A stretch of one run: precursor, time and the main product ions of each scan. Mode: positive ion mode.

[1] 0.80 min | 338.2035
m/e:
98.0930,235.1378,236.1471,270.1813,282.1773,295.1679,303.1747,320.1895,321.1854,338.2022
I:
419,1431,228,200,254,410,204,517,436,9999

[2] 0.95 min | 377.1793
m/e:
188.0504,252.1723,261.1349,264.1482,264.8971,284.0862,318.2020,362.0668,362.1249,377.1794
I:
162,59,60,88,90,87,96,121,242,9999

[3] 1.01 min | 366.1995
m/e:
55.0283,136.0258,167.0464,190.0890,207.0571,219.9581,266.0730,268.9821,308.1528,348.1434
I:
4679,5254,6746,5811,6073,6120,3824,8500,5658,9999

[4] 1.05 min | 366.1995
m/e:
58.0524,68.0208,136.0285,275.1400,303.1283,308.1682
I:
1765,709,1529,9999,1500,2160

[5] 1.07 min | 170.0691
m/e:
58.0382,69.0288,84.0014,86.0303,111.9946,112.9996,124.0288,142.0406,143.0327,153.0301
I:
871,9999,2230,9945,1610,1515,912,1637,1201,4040

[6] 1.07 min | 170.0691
m/e:
58.0122,58.0372,68.0240,69.0290,71.0086,86.0295,87.0334,91.0217,98.0162,126.0071
I:
1160,937,900,2729,1682,9999,1178,1074,2131,2138

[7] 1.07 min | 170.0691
m/e:
56.9946,58.0387,68.0208,69.0285,86.0286,91.0225,97.0042,115.0250,116.0220,129.0194
I:
629,3315,9999,644,3554,825,1113,695,793,612

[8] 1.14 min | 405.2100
m/e:
157.0498,207.1402,229.9462,250.0982,274.1509,275.1003,345.1870,346.1938,350.1686,405.2094
I:
440,323,404,530,408,255,5952,1011,257,9999

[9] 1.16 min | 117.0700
m/e:
58.0666,59.0719,65.0386,77.0392,78.0450,91.0549,92.0556,103.0548,115.0550,117.0712
I:
1304,1214,1654,790,444,9765,889,729,9999,5312

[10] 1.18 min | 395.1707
m/e:
336.1880,337.1939,352.1289,395.1704
I:
4653,758,199,9999

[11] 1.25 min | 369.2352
m/e:
175.8432,242.0591,311.0591,337.1731,338.1723
I:
779,427,1088,9999,3872

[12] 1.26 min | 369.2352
m/e:
171.0197,320.1636,337.1761,338.1773
I:
475,415,9999,3684

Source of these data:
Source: Antarctic bacteria
Acquired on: Agilent QTOF
Run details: treatment: untreated control; medium: M1
Study: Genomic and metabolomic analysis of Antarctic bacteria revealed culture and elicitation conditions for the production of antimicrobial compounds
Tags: Metabolome, Antarctic, Bacteria
